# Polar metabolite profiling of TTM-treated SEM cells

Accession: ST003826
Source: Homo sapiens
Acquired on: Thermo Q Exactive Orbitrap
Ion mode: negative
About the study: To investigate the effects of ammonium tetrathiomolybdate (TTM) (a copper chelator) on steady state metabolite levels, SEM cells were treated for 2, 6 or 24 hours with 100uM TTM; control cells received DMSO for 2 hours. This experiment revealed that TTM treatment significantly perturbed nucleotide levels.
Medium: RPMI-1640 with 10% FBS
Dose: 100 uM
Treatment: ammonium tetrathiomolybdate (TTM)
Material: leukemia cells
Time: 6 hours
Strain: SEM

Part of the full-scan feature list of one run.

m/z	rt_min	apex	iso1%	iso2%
272.041	9.53	1.1e6	-	-
301.056	9.53	1.1e6	-	-
298.056	9.53	1.1e6	-	-
239.019	9.53	1.0e6	-	-
267.014	9.53	1.0e6	-	-
219.014	9.53	1.0e6	-	-
359.062	9.53	9.9e5	-	-
183.029	9.53	9.8e5	-	-
270.061	9.53	9.2e5	-	-
243.050	9.53	8.8e5	-	-
419.083	9.53	8.8e5	-	-
346.078	9.53	8.5e5	-	-
167.993	9.53	8.1e5	-	-
284.041	9.53	7.5e5	-	-
216.051	9.53	7.4e5	-	-
139.003	9.53	7.3e5	-	-
241.035	9.53	6.8e5	-	-
343.067	9.53	6.8e5	-	-
364.088	9.53	6.8e5	-	-
283.045	9.53	6.3e5	-	-
235.036	9.53	6.3e5	-	-
231.014	9.53	6.1e5	-	-
378.104	9.53	5.9e5	-	-
420.095	9.53	5.6e5	-	-
377.053	9.53	5.4e5	-	-
236.049	9.53	5.4e5	-	-
328.067	9.53	5.3e5	-	-
371.062	9.53	5.2e5	-	-
268.046	9.53	5.2e5	-	-
333.082	9.53	4.9e5	-	-
227.039	9.53	4.9e5	-	-
450.077	9.53	4.9e5	-	-
447.077	9.53	4.8e5	-	-
469.119	9.53	4.8e5	-	-
369.046	9.53	4.8e5	-	-
362.072	9.53	4.7e5	-	-
336.093	9.53	4.4e5	-	-
408.114	9.53	4.3e5	-	-
449.093	9.53	4.2e5	-	-
160.025	9.53	4.2e5	-	-
388.088	9.53	4.2e5	-	-
252.014	9.53	4.1e5	-	-
223.024	9.53	3.8e5	-	-
215.056	9.53	3.7e5	-	-
465.088	9.53	3.7e5	-	-
123.045	9.53	3.7e5	-	-
260.041	9.53	3.6e5	-	-
285.061	9.53	3.6e5	-	-
420.114	9.53	3.6e5	-	-
184.001	9.53	3.3e5	-	-
383.083	9.53	3.2e5	-	-
248.049	9.55	1.5e6	-	-
308.079	9.55	1.1e6	-	-
391.088	9.55	1.0e6	-	-
246.061	9.55	8.9e5	-	-
395.083	9.55	8.8e5	-	-
204.051	9.55	7.9e5	-	-
337.041	9.55	7.2e5	-	-
444.078	9.55	7.1e5	-	-
276.052	9.55	6.5e5	-	-
341.051	9.55	6.2e5	-	-
313.056	9.55	6.2e5	-	-
172.025	9.55	4.4e5	-	-
124.040	9.55	4.3e5	-	-
253.035	9.55	4.1e5	-	-
111.045	9.55	3.7e5	-	-
208.025	9.55	3.7e5	-	-
235.009	9.55	3.3e5	-	-
109.029	9.55	3.2e5	-	-
218.066	9.57	8.3e5	-	-
435.078	9.57	5.5e5	-	-
279.072	9.57	5.3e5	-	-
154.027	9.57	4.6e5	-	-
278.088	9.57	4.6e5	-	-
186.040	9.57	3.5e5	-	-
156.030	9.59	4.3e5	-	-
303.081	9.59	3.8e5	-	-
467.103	9.59	3.3e5	-	-
397.099	9.61	5.7e5	-	-
220.082	9.61	4.6e5	-	-
317.111	9.61	3.3e5	-	-
169.050	9.61	3.1e5	-	-
334.076	9.62	3.3e6	13	-
249.042	9.62	2.3e6	-	-
159.030	9.62	2.3e6	-	-
130.051	9.62	2.1e6	-	-
351.073	9.62	1.8e6	-	-
350.975	9.62	1.8e6	-	-
131.035	9.62	1.7e6	-	-
138.986	9.62	1.5e6	-	-
152.989	9.62	1.4e6	-	-
467.084	9.62	1.3e6	-	-
409.079	9.62	1.2e6	-	-
115.040	9.62	1.1e6	-	-
391.069	9.62	1.1e6	-	-
168.043	9.62	7.7e5	-	-
137.024	9.62	7.5e5	-	-
394.938	9.62	6.7e5	-	-
331.030	9.62	6.6e5	-	-
372.074	9.62	6.2e5	-	-
327.035	9.62	6.1e5	-	-
417.067	9.62	5.5e5	-	-
312.072	9.62	4.8e5	-	-
297.025	9.62	4.4e5	-	-
334.048	9.64	3.1e6	-	-
403.051	9.64	1.3e6	-	-
181.014	9.64	9.7e5	-	-
401.072	9.64	6.1e5	-	-
318.046	9.64	3.8e5	-	-
423.114	9.64	3.4e5	-	-
274.028	9.64	2.9e5	-	-
244.059	9.66	3.6e6	-	-
160.061	9.66	3.1e5	-	-
280.046	9.66	2.9e5	-	-
96.009	9.66	2.9e5	-	-
137.040	9.68	2.1e6	-	-
271.057	9.68	1.4e6	-	-
525.036	9.68	6.3e5	-	-
116.035	9.68	4.9e5	-	-
238.035	9.68	4.2e5	-	-
686.123	9.70	1.2e6	28	-
214.035	9.70	1.0e6	-	-
122.985	9.70	4.7e5	-	-
237.003	9.70	4.3e5	-	-
300.049	9.70	2.9e5	-	-
352.996	9.70	2.9e5	-	-
108.004	9.70	2.7e5	-	-
465.069	9.72	1.3e6	-	-
398.053	9.72	9.2e5	-	-
334.059	9.72	5.5e5	-	-
166.014	9.72	5.5e5	-	-
412.034	9.72	5.4e5	-	-
152.012	9.72	5.0e5	-	-
475.053	9.72	3.4e5	-	-
397.057	9.72	3.1e5	-	-
209.056	9.72	2.6e5	-	-
422.003	9.74	2.4e5	-	-
365.053	9.76	3.7e6	14	-
251.024	9.76	1.1e6	-	-
364.057	9.76	1.0e6	-	-
272.054	9.76	7.7e5	-	-
332.030	9.76	3.6e5	-	-
163.113	9.76	2.6e5	-	-
158.046	9.76	2.2e5	-	-
289.056	9.78	3.1e6	12	-
405.028	9.78	1.7e6	-	-
374.086	9.78	1.3e6	-	-
566.113	9.78	9.3e5	-	-
213.001	9.78	9.3e5	-	-
717.065	9.78	4.7e5	-	-
502.980	9.78	4.4e5	-	-
290.088	9.78	3.9e5	-	-
372.057	9.78	3.6e5	-	-
477.068	9.78	3.4e5	-	-
217.016	9.78	3.3e5	-	-
464.072	9.78	2.8e5	-	-
361.057	9.78	2.7e5	-	-
425.002	9.80	2.3e6	15	-
118.998	9.80	1.0e6	-	-
72.993	9.80	9.1e5	-	-
362.053	9.80	9.0e5	-	-
447.058	9.80	8.2e5	-	-
461.074	9.80	7.8e5	-	-
294.993	9.80	6.3e5	-	-
523.074	9.80	3.4e5	-	-
363.036	9.82	2.1e6	11	-
230.030	9.82	1.4e6	-	-
390.036	9.82	1.2e6	-	-
126.019	9.82	7.7e5	-	-
383.046	9.82	4.9e5	-	-
493.063	9.82	3.5e5	-	-
209.009	9.82	3.5e5	-	-
463.053	9.82	2.9e5	-	-
439.109	9.84	3.3e6	-	-
319.030	9.84	1.9e6	-	-
446.033	9.84	5.6e5	-	-
144.030	9.84	5.5e5	-	-
254.030	9.84	4.0e5	-	-
363.073	9.86	1.4e6	-	-
75.011	9.86	4.5e5	-	-
273.072	9.86	3.6e5	-	-
588.094	9.86	2.9e5	-	-
183.012	9.87	3.5e5	-	-
346.056	9.87	3.3e5	-	-
354.046	9.87	3.2e5	-	-
179.035	9.87	2.1e5	-	-
307.047	9.89	3.2e6	-	-
469.083	9.89	4.0e5	-	-
368.062	9.89	3.3e5	-	-
341.109	9.89	3.1e5	-	-
109.029	9.89	2.7e5	-	-
223.024	9.89	2.5e5	-	-
356.062	9.91	1.0e6	-	-
160.025	9.91	7.9e5	-	-
338.089	9.91	6.0e5	-	-
404.083	9.91	3.1e5	-	-
123.045	9.91	3.0e5	-	-
378.066	9.91	2.9e5	-	-
223.045	9.93	3.4e6	9	-
125.024	9.93	2.9e6	-	-
119.035	9.93	1.9e6	-	-
414.067	9.93	1.8e6	21	-
357.046	9.93	1.7e6	17	-
248.077	9.93	1.2e6	-	-
353.072	9.93	1.1e6	-	-
168.030	9.93	9.9e5	-	-
218.067	9.93	8.9e5	-	-
88.040	9.93	7.0e5	-	-
469.120	9.93	5.7e5	-	-
111.045	9.93	5.5e5	-	-
78.959	9.93	4.9e5	-	-
222.033	9.93	4.5e5	-	-
486.122	9.93	4.5e5	-	-
191.056	9.93	3.2e5	-	-
330.055	9.93	3.0e5	-	-
400.088	9.93	2.6e5	-	-
385.041	9.93	2.6e5	-	-
303.035	9.95	1.3e6	-	-
375.074	9.95	1.3e6	-	-
166.060	9.95	5.8e5	-	-
374.073	9.95	3.4e5	-	-
302.533	9.97	1.6e6	-	-
332.062	9.97	1.1e6	-	-
276.072	9.97	9.2e5	-	-
481.039	9.97	7.6e5	37	-
442.120	9.97	7.3e5	-	-
256.046	9.99	1.4e6	-	-
285.025	9.99	9.9e5	-	-
347.122	9.99	8.5e5	-	-
223.065	9.99	3.5e5	-	-
210.040	9.99	3.1e5	-	-
323.028	9.99	2.9e5	-	-
329.120	9.99	2.5e5	-	-
337.105	10.01	1.3e6	-	-
219.014	10.01	1.2e6	-	-
269.030	10.01	7.6e5	-	-
228.014	10.01	6.9e5	-	-
440.112	10.01	6.1e5	-	-
336.109	10.01	4.9e5	-	-
613.141	10.01	4.2e5	-	-
347.042	10.01	2.9e5	-	-
467.103	10.01	2.9e5	-	-
86.025	10.01	2.7e5	-	-
183.062	10.01	2.7e5	-	-
309.063	10.03	3.6e6	-	-
264.072	10.03	3.6e6	12	-
308.079	10.03	1.2e6	-	-
350.975	10.03	1.1e6	-	-
148.033	10.03	9.8e5	-	-
303.072	10.03	9.2e5	-	-
220.046	10.03	9.1e5	-	-
348.056	10.03	5.2e5	-	-
202.072	10.03	4.6e5	-	-
390.104	10.03	4.0e5	-	-
427.109	10.03	3.1e5	-	-
331.030	10.03	2.6e5	-	-
180.030	10.03	2.6e5	-	-
246.033	10.03	2.4e5	-	-
465.088	10.03	2.2e5	-	-
222.061	10.05	3.1e6	-	-
287.040	10.05	2.1e6	-	-
329.051	10.05	1.8e6	-	-
286.056	10.05	8.4e5	-	-
73.029	10.05	7.1e5	-	-
351.102	10.05	6.9e5	-	-
145.050	10.05	6.9e5	-	-
186.038	10.05	6.6e5	-	-
428.064	10.05	5.6e5	-	-
268.030	10.05	5.6e5	-	-
362.072	10.05	3.8e5	-	-
416.083	10.05	3.4e5	-	-
406.099	10.05	3.3e5	-	-
213.004	10.05	3.2e5	-	-
236.049	10.05	3.2e5	-	-
210.004	10.05	3.1e5	-	-
319.048	10.05	2.8e5	-	-
199.991	10.05	2.4e5	-	-
318.046	10.05	2.4e5	-	-
369.046	10.05	2.3e5	-	-
393.104	10.05	2.2e5	-	-
228.051	10.07	3.5e6	10	-
336.074	10.07	1.7e6	-	-
423.078	10.07	1.3e6	-	-
437.093	10.07	4.6e5	-	-
291.083	10.07	4.4e5	-	-
398.072	10.07	3.2e5	-	-
197.983	10.07	3.0e5	-	-
361.018	10.07	3.0e5	-	-
375.092	10.07	2.8e5	-	-
308.062	10.07	2.2e5	-	-
285.061	10.07	2.1e5	-	-
252.072	10.09	2.3e6	-	-
290.051	10.09	2.1e6	-	-
176.056	10.09	7.0e5	-	-
225.040	10.09	5.8e5	-	-
435.094	10.09	5.5e5	-	-
386.072	10.09	5.4e5	-	-
98.025	10.09	5.1e5	-	-
195.029	10.09	4.7e5	-	-
453.088	10.09	4.4e5	-	-
408.114	10.09	3.4e5	-	-
168.990	10.09	3.4e5	-	-
139.003	10.09	3.3e5	-	-
400.069	10.09	3.2e5	-	-
212.056	10.09	3.0e5	-	-
156.030	10.09	2.7e5	-	-
240.014	10.09	2.7e5	-	-
441.088	10.09	2.7e5	-	-
434.094	10.09	2.4e5	-	-
316.067	10.10	1.3e6	-	-
407.083	10.10	1.3e6	-	-
189.004	10.10	2.9e5	-	-
333.082	10.10	2.9e5	-	-
352.088	10.12	2.3e5	-	-
280.067	10.14	2.5e6	11	-
250.056	10.14	2.3e6	11	-
307.030	10.14	6.2e5	-	-
425.093	10.14	3.7e5	-	-
218.038	10.14	3.3e5	-	-
288.044	10.14	2.4e5	-	-
341.072	10.16	2.1e6	11	-
291.072	10.16	1.7e6	-	-
193.014	10.16	1.3e6	-	-
113.024	10.16	1.0e6	-	-
230.066	10.16	6.2e5	-	-
294.082	10.16	4.2e5	-	-
392.083	10.16	3.5e5	-	-
340.067	10.16	3.2e5	-	-
268.046	10.16	2.7e5	-	-
310.056	10.16	2.5e5	-	-
238.035	10.16	2.2e5	-	-
252.014	10.16	2.2e5	-	-
308.068	10.18	2.3e6	-	-
306.052	10.18	1.1e6	-	-
259.984	10.18	8.9e5	-	-
313.022	10.18	7.8e5	-	-
291.053	10.18	6.4e5	-	-
137.034	10.18	5.2e5	-	-
351.074	10.18	4.8e5	-	-
350.089	10.18	4.3e5	-	-
100.985	10.18	3.4e5	-	-
130.022	10.18	2.4e5	-	-
204.051	10.20	1.3e6	-	-
111.008	10.20	9.8e5	-	-
103.040	10.20	3.1e5	-	-
189.040	10.22	1.8e6	-	-
380.064	10.22	1.6e6	24	-
444.058	10.22	8.3e5	-	-
243.014	10.22	6.6e5	-	-
407.027	10.22	4.2e5	-	-
442.045	10.22	2.5e5	-	-
312.072	10.22	2.1e5	-	-
339.057	10.24	6.3e5	-	-
379.069	10.24	5.4e5	-	-
266.998	10.24	3.7e5	-	-
481.063	10.24	3.6e5	-	-
207.003	10.24	2.9e5	-	-
443.063	10.24	2.6e5	-	-
377.012	10.24	2.5e5	-	-
447.058	10.24	2.1e5	-	-
282.082	10.26	1.2e6	-	-
80.965	10.26	9.0e5	-	-
101.024	10.28	2.6e6	-	-
459.000	10.28	5.4e5	-	-
501.072	10.28	3.7e5	-	-
497.058	10.28	3.1e5	-	-
277.019	10.28	2.8e5	-	-
215.067	10.28	2.5e5	-	-
161.009	10.30	9.8e5	-	-
438.981	10.30	5.1e5	-	-
393.048	10.30	4.9e5	-	-
189.021	10.30	2.9e5	-	-
228.996	10.32	1.5e6	-	-
598.102	10.32	8.6e5	24	-
118.051	10.32	7.1e5	-	-
456.992	10.32	5.2e5	-	-
452.992	10.32	4.1e5	-	-
620.086	10.32	2.4e5	-	-
437.018	10.34	2.5e6	20	-
534.969	10.34	2.9e5	-	-
390.080	10.34	2.3e5	-	-
312.093	10.36	8.0e5	-	-
499.057	10.36	4.0e5	-	-
204.999	10.36	2.2e5	-	-
453.993	10.36	2.1e5	-	-
307.047	10.37	3.5e6	-	-
381.048	10.37	3.5e6	12	-
350.041	10.37	3.1e6	-	-
426.937	10.37	2.1e6	-	-
602.986	10.37	1.9e6	19	-
308.068	10.37	1.6e6	-	-
335.042	10.37	1.5e6	-	-
152.988	10.37	1.1e6	-	-
337.058	10.37	1.1e6	-	-
276.987	10.37	9.8e5	-	-
380.051	10.37	9.2e5	-	-
419.046	10.37	8.6e5	-	-
138.986	10.37	8.3e5	-	-
260.992	10.37	6.7e5	-	-
295.885	10.37	6.3e5	-	-
